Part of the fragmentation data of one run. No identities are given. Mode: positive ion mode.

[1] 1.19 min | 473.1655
(69.0340 21%) (81.0340 35%) (83.0496 33%) (85.0289 100%) (97.0288 33%) (111.0444 50%) (129.0699 26%) (137.0596 28%) (142.0776 23%) (145.1011 47%)
(157.1010 45%) (159.0804 38%) (161.0964 24%) (173.0960 76%) (183.0804 29%) (185.0960 39%) (189.0907 20%) (191.1065 38%) (201.0909 97%) (219.1014 32%)
(229.0859 45%) (247.0966 32%)

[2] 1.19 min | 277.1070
(95.0495 44%) (97.0651 47%) (105.0703 40%) (109.0651 35%) (119.0855 33%) (123.0441 44%) (133.0648 36%) (147.0805 38%) (157.1012 66%) (159.1168 38%)
(161.0596 34%) (161.0961 48%) (175.1117 100%) (185.0960 88%) (187.1113 33%) (189.0544 42%) (189.0909 41%) (203.1067 98%) (213.0907 53%) (231.1016 79%)
(259.0960 34%) (277.1071 34%)

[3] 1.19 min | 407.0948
(114.0573 6%) (167.0707 14%) (233.0789 13%) (275.0372 7%) (407.0957 100%)

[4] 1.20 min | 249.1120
(63.9039 24%) (105.0702 42%) (107.0857 35%) (119.0855 35%) (123.0442 32%) (133.0648 34%) (133.1009 37%) (135.0805 56%) (135.1168 74%) (137.0960 50%)
(147.1167 45%) (153.0909 25%) (157.1011 53%) (159.1167 46%) (161.0597 30%) (161.0960 48%) (175.1117 100%) (185.0960 40%) (189.0906 23%) (203.1066 85%)
(231.1015 35%) (249.1121 31%)

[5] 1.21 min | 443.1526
(95.0109 5%) (96.0187 2%) (112.0135 5%) (113.0211 9%) (157.0473 2%) (185.0420 12%) (189.0526 7%) (201.0371 6%) (202.0442 2%) (203.0528 12%)
(206.0549 41%) (207.0613 7%) (234.9904 2%) (247.0101 2%) (249.0741 5%) (259.0782 15%) (368.1081 2%) (412.1343 2%) (413.1414 7%) (425.1410 3%)
(428.1122 2%) (443.1513 100%)

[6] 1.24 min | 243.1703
(85.0652 40%) (113.0599 29%) (114.0915 100%) (115.0949 5%) (131.1179 16%)

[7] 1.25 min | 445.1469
(167.0700 5%) (175.0371 7%) (176.0445 42%) (185.9649 5%) (188.0443 19%) (189.0505 5%) (191.9540 6%) (197.1147 5%) (205.0476 60%) (209.9652 5%)
(218.0545 26%) (219.0623 23%) (232.0705 8%) (248.0653 17%) (261.1087 4%) (280.0002 5%) (342.4089 5%) (415.1366 44%) (416.1423 5%) (427.1347 18%)
(428.1462 6%) (445.1468 100%)

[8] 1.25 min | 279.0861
(61.0112 9%) (103.0392 12%) (123.0440 25%) (133.0647 12%) (145.0647 55%) (147.0439 100%) (149.0231 25%) (159.0798 11%) (161.0597 24%) (171.0441 13%)
(171.0802 11%) (173.0596 72%) (175.0389 12%) (177.0546 17%) (185.0595 18%) (187.0753 15%) (189.0545 15%) (197.0593 28%) (199.0750 12%) (201.0546 36%)
(215.0703 34%) (219.0654 31%)

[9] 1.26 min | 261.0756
(95.0132 14%) (121.0285 43%) (133.0647 19%) (145.0647 56%) (147.0441 49%) (157.0648 20%) (159.0805 17%) (161.0597 15%) (169.0645 17%) (171.0439 54%)
(171.0799 15%) (173.0597 92%) (175.0389 34%) (185.0595 29%) (187.0753 38%) (189.0546 24%) (197.0595 100%) (199.0749 14%) (201.0546 88%) (215.0701 76%)
(219.0650 56%) (243.0652 17%)

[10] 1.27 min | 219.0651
(117.0701 5%) (119.0494 4%) (131.0493 10%) (133.0648 6%) (134.9562 5%) (145.0648 57%) (145.1010 4%) (146.0681 6%) (147.0439 13%) (150.9509 5%)
(157.0109 5%) (159.0067 5%) (159.0440 7%) (163.0388 8%) (173.0596 100%) (174.0630 8%) (175.0389 23%) (192.9622 10%) (201.0544 6%) (219.0653 8%)

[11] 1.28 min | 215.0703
(55.0185 13%) (91.0543 6%) (95.0130 11%) (119.0492 54%) (131.0855 23%) (141.0696 13%) (144.0569 8%) (145.0647 100%) (145.1012 14%) (146.0679 9%)
(147.0439 27%) (157.0647 25%) (159.0803 51%) (169.0645 44%) (170.0692 8%) (171.0798 6%) (173.0598 22%) (173.0961 9%) (185.0596 50%) (187.0752 59%)
(197.0597 44%) (215.0702 74%)

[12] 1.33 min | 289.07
(123.0442 100%) (139.0389 29%) (151.0391 5%) (163.0389 35%) (187.0389 5%) (205.0493 8%) (245.0442 4%)

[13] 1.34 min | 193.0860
(105.0701 64%) (115.0544 8%) (133.0648 89%) (134.0682 6%) (143.0603 8%) (161.0596 100%) (162.0630 7%) (193.0860 13%)

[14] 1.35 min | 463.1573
(64.0601 5%) (205.0470 100%) (206.0503 6%) (266.0758 18%) (283.9785 4%) (463.1575 11%)

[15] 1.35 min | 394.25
(185.0415 5%) (217.0467 2%) (232.0704 33%) (233.0780 9%) (364.1138 2%) (394.2501 100%)

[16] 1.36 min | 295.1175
(95.0495 100%) (97.0652 27%) (109.0647 25%) (121.0648 24%) (123.0442 34%) (127.0754 71%) (135.0805 24%) (137.0595 30%) (145.1010 22%) (157.1010 39%)
(159.1170 32%) (163.0751 25%) (165.0906 23%) (175.1116 75%) (185.0959 42%) (187.1114 31%) (189.0912 27%) (191.1065 25%) (203.1065 88%) (231.1013 79%)
(234.9887 50%) (295.1172 24%)

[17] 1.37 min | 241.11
(84.9601 52%) (102.9707 7%) (154.0623 5%) (162.9734 29%) (164.0832 6%) (177.0545 7%) (180.0778 6%) (180.9841 35%) (181.0858 100%) (182.0891 7%)
(192.0779 46%) (195.1017 6%) (223.0965 5%)

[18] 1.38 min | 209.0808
(84.0447 16%) (91.0547 11%) (93.0338 21%) (93.0702 16%) (97.0651 14%) (103.0547 13%) (106.0416 43%) (121.0649 64%) (125.0594 14%) (131.0493 23%)
(134.9198 9%) (138.0672 10%) (149.0595 100%) (153.0909 12%) (159.0438 17%) (177.0546 97%) (178.0588 9%) (181.0857 9%) (185.9283 10%) (185.9637 17%)
(203.9380 39%) (209.0807 26%)

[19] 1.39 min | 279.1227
(105.0702 38%) (109.0650 50%) (119.0859 39%) (121.1017 53%) (133.1013 41%) (145.0647 43%) (145.1010 47%) (147.0803 95%) (149.0233 94%) (149.0963 47%)
(159.1166 73%) (173.0599 34%) (173.0960 42%) (175.0748 41%) (175.1116 41%) (187.1116 100%) (191.0700 40%) (205.1223 61%) (215.1061 82%) (233.1171 56%)
(261.1120 38%) (279.1227 65%)

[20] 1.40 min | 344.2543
(96.0811 6%) (114.0915 100%) (131.1179 19%) (227.1751 33%) (228.1590 12%) (244.2018 13%) (326.2435 15%) (327.2256 11%)

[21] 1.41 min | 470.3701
(96.0811 21%) (113.1075 7%) (114.0915 100%) (131.1178 19%) (209.1646 46%) (226.1912 19%) (227.1752 84%) (228.1590 13%) (228.1793 7%) (244.2018 47%)
(245.2054 4%) (322.2486 36%) (339.2751 15%) (340.2586 41%) (341.2654 6%) (357.2856 54%) (358.2889 7%) (435.3345 6%) (452.3591 21%) (453.3437 25%)
(454.3468 5%) (470.3699 54%)

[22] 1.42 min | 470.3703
(96.0811 22%) (113.1076 9%) (114.0915 100%) (115.0949 8%) (131.1179 19%) (209.1647 40%) (226.1912 18%) (227.1752 78%) (228.1591 11%) (228.1788 15%)
(244.2018 40%) (322.2485 30%) (323.2527 10%) (339.2751 11%) (340.2581 34%) (341.2637 12%) (357.2859 44%) (358.2891 15%) (452.3592 15%) (453.3456 21%)
(454.3462 10%) (470.3701 38%)

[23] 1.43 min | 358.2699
(96.0811 10%) (114.0915 100%) (131.1179 5%) (132.1019 11%) (209.1647 12%) (227.1752 37%) (228.1591 60%) (229.1625 4%) (245.1857 30%) (322.2482 5%)
(340.2591 14%) (341.2419 17%) (358.2695 21%)

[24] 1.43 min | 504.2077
(69.0341 25%) (79.0547 30%) (85.0289 41%) (95.0494 100%) (123.0441 80%) (135.0441 19%) (135.0803 21%) (137.0596 20%) (142.0775 19%) (145.1010 51%)
(151.0388 26%) (157.1011 33%) (159.0805 20%) (161.0959 22%) (167.0701 18%) (173.0960 70%) (175.1116 20%) (183.0650 23%) (185.0960 27%) (201.0906 61%)
(219.1015 33%) (229.0856 32%)

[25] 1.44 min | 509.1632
(201.0368 100%) (215.1037 7%) (331.1142 21%) (509.1629 46%)

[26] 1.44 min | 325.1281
(95.0493 27%) (105.0700 23%) (109.0650 17%) (123.0440 23%) (131.0856 22%) (133.1010 26%) (135.0804 29%) (145.1010 100%) (149.0962 21%) (157.1013 32%)
(159.0804 47%) (161.0962 28%) (163.0753 18%) (163.1116 20%) (173.0959 76%) (175.1116 30%) (183.0804 22%) (185.0959 23%) (187.0751 22%) (201.0906 64%)
(219.1012 20%) (229.0855 29%)

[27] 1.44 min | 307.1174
(95.0494 38%) (105.0701 16%) (123.0440 29%) (125.0598 24%) (137.0598 29%) (142.0775 24%) (145.1010 43%) (151.0390 24%) (155.0854 23%) (157.1012 40%)
(159.0801 27%) (165.0548 32%) (173.0959 74%) (175.1115 16%) (183.0803 36%) (185.0961 46%) (187.0753 22%) (201.0908 82%) (211.0763 18%) (215.1069 35%)
(229.0857 100%) (261.1125 30%)

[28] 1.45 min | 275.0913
(63.9078 46%) (95.0495 44%) (107.0496 31%) (109.0651 21%) (111.0444 25%) (123.0443 52%) (135.0442 35%) (142.0776 24%) (145.1010 58%) (151.0390 38%)
(155.0855 42%) (157.1012 26%) (159.0806 38%) (173.0963 85%) (183.0804 46%) (185.0961 45%) (201.0909 100%) (205.0497 24%) (211.0755 32%) (229.0858 68%)
(247.0966 43%) (257.0808 24%)

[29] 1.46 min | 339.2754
(69.0705 1%) (96.0812 9%) (113.1074 2%) (114.0916 25%) (131.1178 2%) (209.1649 4%) (226.1913 3%) (227.1753 11%) (322.2481 1%) (339.2754 100%)

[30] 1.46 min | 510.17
(201.0367 100%) (202.0403 11%) (331.1155 20%)

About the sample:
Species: Euphorbiaceae
MS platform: Q-Exactive Plus
Preparation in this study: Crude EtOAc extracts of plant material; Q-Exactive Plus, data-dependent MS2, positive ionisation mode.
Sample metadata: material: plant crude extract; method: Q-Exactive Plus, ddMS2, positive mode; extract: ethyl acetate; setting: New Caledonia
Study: New Caledonian Euphorbiaceae part1
Keywords: euphorbiaceae, new-caledonia
